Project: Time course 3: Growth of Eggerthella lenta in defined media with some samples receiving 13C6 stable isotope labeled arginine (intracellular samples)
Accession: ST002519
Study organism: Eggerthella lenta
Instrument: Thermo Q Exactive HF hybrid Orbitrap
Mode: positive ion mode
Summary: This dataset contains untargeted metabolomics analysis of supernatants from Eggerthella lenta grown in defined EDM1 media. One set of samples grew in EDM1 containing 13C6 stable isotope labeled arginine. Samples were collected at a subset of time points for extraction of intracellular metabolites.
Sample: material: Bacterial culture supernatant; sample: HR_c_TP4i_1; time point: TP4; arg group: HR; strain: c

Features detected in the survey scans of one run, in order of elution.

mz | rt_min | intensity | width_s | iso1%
214.211 | 10.71 | 5.2e4 | 19 | -
60.045 | 10.73 | 5.0e5 | 14 | -
195.123 | 10.73 | 5.7e4 | 31 | -
126.990 | 10.73 | 5.2e4 | 9 | -
196.187 | 10.73 | 4.3e4 | 12 | -
95.049 | 10.74 | 5.8e5 | 8 | -
90.055 | 10.74 | 5.0e5 | 5 | 4
196.156 | 10.74 | 8.1e4 | 6 | -
198.177 | 10.75 | 2.7e5 | 27 | -
271.917 | 10.75 | 8.0e4 | 37 | -
144.085 | 10.75 | 4.0e4 | 12 | -
86.060 | 10.77 | 2.6e5 | 14 | -
196.160 | 10.77 | 2.5e5 | 52 | -
216.074 | 10.77 | 8.2e4 | 9 | -
196.220 | 10.77 | 6.7e4 | 43 | -
215.081 | 10.79 | 1.2e5 | 5 | -
74.060 | 10.80 | 2.0e5 | 9 | -
106.050 | 10.80 | 4.7e4 | 7 | -
98.512 | 10.80 | 4.4e4 | 8 | -
214.070 | 10.81 | 6.0e5 | 7 | 10
60.045 | 10.81 | 4.7e5 | 7 | -
213.207 | 10.81 | 1.1e5 | 9 | -
214.978 | 10.81 | 9.4e4 | 10 | -
196.153 | 10.81 | 9.2e4 | 19 | -
78.042 | 10.81 | 7.9e4 | 9 | -
158.021 | 10.81 | 6.4e4 | 21 | -
219.048 | 10.81 | 6.3e4 | 90 | -
230.890 | 10.81 | 6.2e4 | 13 | -
287.889 | 10.81 | 5.1e4 | 12 | -
216.081 | 10.82 | 1.3e5 | 5 | -
200.074 | 10.82 | 6.7e4 | 21 | -
215.151 | 10.82 | 4.6e4 | 13 | -
198.181 | 10.83 | 1.4e5 | 6 | -
61.040 | 10.84 | 2.1e5 | 38 | -
90.055 | 10.88 | 5.3e5 | 6 | -
70.065 | 10.88 | 2.6e5 | 28 | -
88.076 | 10.88 | 2.0e5 | 7 | -
159.027 | 10.88 | 6.0e4 | 18 | -
213.869 | 10.88 | 4.8e4 | 9 | -
95.049 | 10.89 | 5.4e5 | 9 | -
196.180 | 10.89 | 1.8e5 | 11 | -
105.070 | 10.89 | 1.4e5 | 78 | -
84.081 | 10.89 | 1.4e5 | 42 | -
215.103 | 10.89 | 1.3e5 | 7 | -
198.196 | 10.89 | 7.4e4 | 8 | -
195.123 | 10.89 | 4.9e4 | 4 | -
228.232 | 10.89 | 4.5e4 | 20 | -
97.969 | 10.90 | 2.8e5 | 35 | -
90.055 | 10.91 | 4.4e5 | 5 | -
105.045 | 10.91 | 2.5e5 | 40 | 14
60.045 | 10.92 | 6.5e5 | 5 | 3
196.166 | 10.92 | 4.0e5 | 5 | 22
214.112 | 10.92 | 2.6e5 | 15 | -
74.060 | 10.92 | 2.2e5 | 11 | -
231.111 | 10.92 | 1.9e5 | 5 | -
150.058 | 10.92 | 1.5e5 | 7 | -
73.089 | 10.92 | 4.9e4 | 9 | -
78.042 | 10.93 | 6.9e4 | 9 | -
158.036 | 10.93 | 6.5e4 | 5 | -
175.119 | 10.93 | 5.1e4 | 7 | -
214.211 | 10.95 | 5.4e4 | 12 | -
606.873 | 10.95 | 5.2e4 | 7 | -
98.961 | 10.95 | 4.1e4 | 21 | -
215.081 | 10.97 | 1.1e5 | 8 | -
121.087 | 10.97 | 5.0e4 | 26 | -
214.030 | 10.99 | 3.5e5 | 6 | -
214.126 | 10.99 | 9.9e4 | 10 | -
78.042 | 10.99 | 7.4e4 | 7 | -
90.055 | 11.00 | 5.7e5 | 17 | -
60.045 | 11.00 | 5.2e5 | 5 | -
214.033 | 11.00 | 3.9e5 | 13 | -
214.067 | 11.00 | 3.0e5 | 8 | -
61.040 | 11.00 | 2.2e5 | 17 | -
103.956 | 11.00 | 1.5e5 | 38 | -
214.119 | 11.00 | 1.3e5 | 6 | -
197.168 | 11.00 | 8.7e4 | 14 | -
119.086 | 11.00 | 8.0e4 | 8 | -
91.054 | 11.00 | 6.4e4 | 74 | -
214.312 | 11.00 | 4.9e4 | 17 | -
214.145 | 11.01 | 3.9e5 | 13 | -
158.035 | 11.01 | 6.1e4 | 19 | -
209.092 | 11.01 | 6.0e4 | 71 | -
200.075 | 11.01 | 6.0e4 | 8 | -
196.118 | 11.01 | 5.5e4 | 13 | -
86.060 | 11.02 | 3.1e5 | 7 | 9
101.079 | 11.02 | 1.6e5 | 41 | -
198.194 | 11.02 | 5.3e4 | 4 | -
213.976 | 11.03 | 4.9e4 | 8 | -
106.050 | 11.03 | 4.1e4 | 9 | -
214.112 | 11.04 | 2.9e5 | 5 | -
196.152 | 11.04 | 5.5e4 | 6 | -
214.151 | 11.05 | 1.2e5 | 9 | -
216.074 | 11.05 | 8.0e4 | 5 | -
84.960 | 11.10 | 5.2e5 | 8 | -
214.070 | 11.10 | 3.9e5 | 7 | -
214.035 | 11.10 | 3.3e5 | 6 | -
88.076 | 11.10 | 2.5e5 | 11 | -
196.183 | 11.10 | 7.5e4 | 11 | -
213.124 | 11.10 | 4.2e4 | 5 | -
173.128 | 11.10 | 3.9e4 | 16 | -
60.045 | 11.11 | 4.7e5 | 7 | -
214.148 | 11.11 | 3.8e5 | 40 | 11
86.060 | 11.11 | 3.0e5 | 5 | -
196.120 | 11.11 | 6.1e4 | 37 | -
159.027 | 11.11 | 5.4e4 | 11 | -
195.122 | 11.11 | 5.2e4 | 15 | -
198.177 | 11.15 | 2.4e5 | 21 | -
220.170 | 11.15 | 4.6e4 | 19 | -
88.076 | 11.16 | 2.2e5 | 3 | -
214.977 | 11.16 | 9.4e4 | 10 | -
195.123 | 11.16 | 4.9e4 | 16 | -
92.037 | 11.16 | 4.0e4 | 5 | -
214.059 | 11.19 | 1.2e5 | 11 | -
215.077 | 11.19 | 5.3e4 | 9 | -
60.045 | 11.20 | 4.4e5 | 5 | -
86.060 | 11.20 | 3.3e5 | 7 | -
74.060 | 11.20 | 2.5e5 | 5 | -
88.076 | 11.20 | 2.4e5 | 3 | -
216.081 | 11.20 | 1.3e5 | 8 | -
126.055 | 11.20 | 9.7e4 | 39 | -
214.048 | 11.20 | 8.3e4 | 9 | -
197.168 | 11.20 | 7.9e4 | 22 | -
200.074 | 11.20 | 6.5e4 | 7 | -
172.134 | 11.20 | 5.2e4 | 20 | -
540.331 | 11.20 | 4.7e4 | 20 | -
628.384 | 11.21 | 4.0e4 | 25 | -
173.128 | 11.21 | 3.9e4 | 4 | -
215.081 | 11.24 | 1.0e5 | 3 | -
214.123 | 11.24 | 1.0e5 | 10 | -
119.085 | 11.24 | 6.6e4 | 3 | -
214.139 | 11.24 | 5.0e4 | 6 | -
215.150 | 11.24 | 4.3e4 | 9 | -
84.960 | 11.25 | 4.0e5 | 4 | -
214.035 | 11.25 | 3.6e5 | 7 | -
159.026 | 11.25 | 5.2e4 | 5 | -
214.064 | 11.26 | 1.8e5 | 7 | -
214.052 | 11.26 | 1.3e5 | 6 | -
74.060 | 11.29 | 2.5e5 | 8 | -
88.076 | 11.29 | 2.3e5 | 5 | -
214.132 | 11.29 | 9.9e4 | 10 | -
213.976 | 11.29 | 6.3e4 | 22 | -
271.917 | 11.30 | 4.2e4 | 7 | -
61.040 | 11.31 | 2.3e5 | 3 | -
60.045 | 11.32 | 5.2e5 | 5 | -
213.967 | 11.32 | 5.5e4 | 21 | -
218.084 | 11.35 | 4.6e4 | 29 | -
90.055 | 11.36 | 5.0e5 | 10 | -
61.040 | 11.36 | 2.4e5 | 3 | -
150.058 | 11.36 | 1.7e5 | 38 | -
119.086 | 11.36 | 7.3e4 | 5 | -
113.107 | 11.36 | 4.2e4 | 42 | -
214.067 | 11.39 | 3.0e5 | 14 | -
198.181 | 11.39 | 1.6e5 | 7 | -
216.081 | 11.39 | 1.2e5 | 5 | -
196.149 | 11.39 | 4.7e4 | 11 | -
215.150 | 11.39 | 4.2e4 | 4 | -
84.960 | 11.40 | 3.9e5 | 9 | -
97.969 | 11.40 | 3.5e5 | 41 | -
196.180 | 11.40 | 2.0e5 | 6 | -
159.027 | 11.40 | 5.4e4 | 10 | -
60.045 | 11.41 | 5.5e5 | 11 | -
88.076 | 11.41 | 2.7e5 | 7 | -
214.972 | 11.41 | 1.9e5 | 10 | -
213.212 | 11.41 | 1.8e5 | 10 | -
215.104 | 11.41 | 1.7e5 | 25 | -
214.130 | 11.41 | 7.7e4 | 14 | -
200.074 | 11.41 | 6.6e4 | 13 | -
214.070 | 11.42 | 5.3e5 | 12 | -
61.040 | 11.42 | 2.3e5 | 3 | -
231.111 | 11.42 | 1.6e5 | 7 | -
214.060 | 11.42 | 1.4e5 | 7 | -
214.126 | 11.44 | 8.3e4 | 13 | -
231.130 | 11.44 | 7.7e4 | 11 | -
196.187 | 11.44 | 6.3e4 | 33 | -
158.035 | 11.44 | 5.4e4 | 8 | -
214.034 | 11.47 | 3.4e5 | 7 | -
61.040 | 11.47 | 2.7e5 | 8 | -
214.112 | 11.47 | 2.2e5 | 7 | -
86.060 | 11.50 | 3.7e5 | 6 | -
74.060 | 11.50 | 2.9e5 | 5 | -
196.120 | 11.50 | 6.5e4 | 16 | -
214.139 | 11.50 | 6.3e4 | 7 | -
98.512 | 11.50 | 6.3e4 | 15 | -
196.180 | 11.51 | 1.7e5 | 18 | -
70.065 | 11.52 | 2.2e5 | 23 | -
88.112 | 11.52 | 1.1e5 | 47 | -
214.027 | 11.52 | 6.3e4 | 6 | -
159.027 | 11.52 | 6.0e4 | 13 | -
215.077 | 11.52 | 5.9e4 | 25 | -
214.031 | 11.53 | 4.3e5 | 12 | 13
227.219 | 11.53 | 4.0e4 | 10 | -
86.060 | 11.54 | 4.3e5 | 12 | -
84.960 | 11.54 | 3.6e5 | 24 | -
214.144 | 11.54 | 2.6e5 | 7 | -
114.066 | 11.54 | 1.5e5 | 27 | -
216.074 | 11.54 | 9.2e4 | 16 | -
146.060 | 11.54 | 4.3e4 | 14 | -
90.055 | 11.55 | 5.8e5 | 20 | -
74.060 | 11.55 | 3.4e5 | 6 | -
88.076 | 11.55 | 3.1e5 | 9 | -
101.079 | 11.55 | 1.5e5 | 10 | -
100.039 | 11.55 | 1.4e5 | 66 | -
132.104 | 11.55 | 6.5e4 | 11 | -
213.124 | 11.55 | 5.4e4 | 5 | -
606.872 | 11.55 | 5.0e4 | 14 | -
230.086 | 11.55 | 4.3e4 | 28 | -
214.119 | 11.56 | 9.9e4 | 6 | -
196.166 | 11.57 | 2.8e5 | 7 | -
60.045 | 11.58 | 5.6e5 | 5 | -
61.040 | 11.58 | 2.6e5 | 4 | -
197.168 | 11.58 | 7.8e4 | 27 | -
213.975 | 11.58 | 6.9e4 | 24 | 54
214.147 | 11.59 | 4.4e5 | 13 | 12
105.045 | 11.59 | 2.5e5 | 25 | -
70.065 | 11.59 | 2.2e5 | 8 | -
196.220 | 11.59 | 6.7e4 | 20 | -
106.050 | 11.59 | 4.2e4 | 7 | -
231.111 | 11.61 | 1.7e5 | 7 | -
214.060 | 11.63 | 1.5e5 | 9 | -
215.034 | 11.63 | 5.5e4 | 4 | -
158.037 | 11.63 | 5.5e4 | 4 | -
88.076 | 11.66 | 2.6e5 | 5 | -
231.130 | 11.66 | 8.0e4 | 11 | -
200.164 | 11.66 | 3.9e4 | 21 | -
60.045 | 11.67 | 5.5e5 | 14 | -
74.060 | 11.67 | 3.2e5 | 4 | -
126.055 | 11.67 | 1.4e5 | 30 | -
196.187 | 11.67 | 4.7e4 | 11 | -
61.040 | 11.68 | 2.7e5 | 6 | -
231.111 | 11.69 | 1.9e5 | 5 | -
198.181 | 11.69 | 1.5e5 | 5 | -
216.081 | 11.69 | 1.3e5 | 5 | -
119.086 | 11.69 | 7.8e4 | 19 | -
214.035 | 11.70 | 4.0e5 | 8 | -
78.042 | 11.70 | 6.6e4 | 5 | -
160.116 | 11.71 | 3.8e4 | 20 | -
214.067 | 11.73 | 3.5e5 | 10 | -
228.232 | 11.73 | 5.1e4 | 17 | -
198.177 | 11.74 | 2.7e5 | 22 | -
196.161 | 11.74 | 2.5e5 | 9 | -
218.084 | 11.74 | 4.2e4 | 16 | -
170.117 | 11.74 | 4.1e4 | 30 | -
150.058 | 11.75 | 1.5e5 | 10 | -
102.091 | 11.75 | 1.4e5 | 43 | -
196.156 | 11.75 | 1.0e5 | 22 | -
215.077 | 11.75 | 6.8e4 | 15 | -
159.026 | 11.75 | 6.6e4 | 5 | -
220.170 | 11.75 | 4.3e4 | 7 | -
193.143 | 11.75 | 3.9e4 | 10 | -
114.066 | 11.76 | 1.2e5 | 16 | -
214.978 | 11.76 | 1.1e5 | 5 | -
119.085 | 11.76 | 7.6e4 | 3 | -
196.152 | 11.76 | 6.3e4 | 6 | -
291.907 | 11.76 | 4.2e4 | 7 | -
213.968 | 11.77 | 4.3e4 | 6 | -
97.969 | 11.78 | 3.0e5 | 12 | -
628.384 | 11.78 | 4.2e4 | 5 | -
90.055 | 11.79 | 5.6e5 | 5 | -
74.060 | 11.79 | 3.2e5 | 5 | -
73.089 | 11.79 | 5.0e4 | 3 | -
584.859 | 11.79 | 5.0e4 | 19 | -
101.079 | 11.80 | 1.7e5 | 22 | -
105.954 | 11.80 | 7.6e4 | 11 | -
78.042 | 11.80 | 6.3e4 | 7 | -
239.149 | 11.80 | 4.7e4 | 7 | -
196.180 | 11.81 | 1.7e5 | 15 | -
198.196 | 11.81 | 7.6e4 | 13 | -
195.122 | 11.81 | 5.5e4 | 12 | -
86.060 | 11.82 | 4.1e5 | 8 | 6
88.076 | 11.82 | 2.6e5 | 13 | -
214.310 | 11.82 | 4.4e4 | 5 | -
214.028 | 11.84 | 1.5e5 | 4 | -
196.152 | 11.84 | 6.6e4 | 4 | -
159.027 | 11.84 | 5.5e4 | 6 | -
214.136 | 11.87 | 8.1e4 | 6 | -
196.178 | 11.88 | 1.4e5 | 6 | -
215.104 | 11.88 | 1.4e5 | 9 | -
74.060 | 11.89 | 3.2e5 | 6 | -
105.045 | 11.89 | 2.8e5 | 15 | -
216.081 | 11.89 | 1.5e5 | 4 | -
195.123 | 11.89 | 4.9e4 | 14 | -
159.121 | 11.89 | 4.0e4 | 5 | -
60.045 | 11.90 | 5.1e5 | 6 | 5
214.030 | 11.90 | 3.3e5 | 8 | -
220.170 | 11.90 | 4.3e4 | 7 | -
159.026 | 11.91 | 5.5e4 | 5 | -
214.211 | 11.92 | 5.9e4 | 11 | -
158.036 | 11.93 | 5.6e4 | 9 | -
219.048 | 11.96 | 6.0e4 | 28 | -
213.867 | 11.97 | 4.2e4 | 5 | -
60.045 | 11.98 | 4.5e5 | 3 | -
105.045 | 12.00 | 2.5e5 | 5 | -
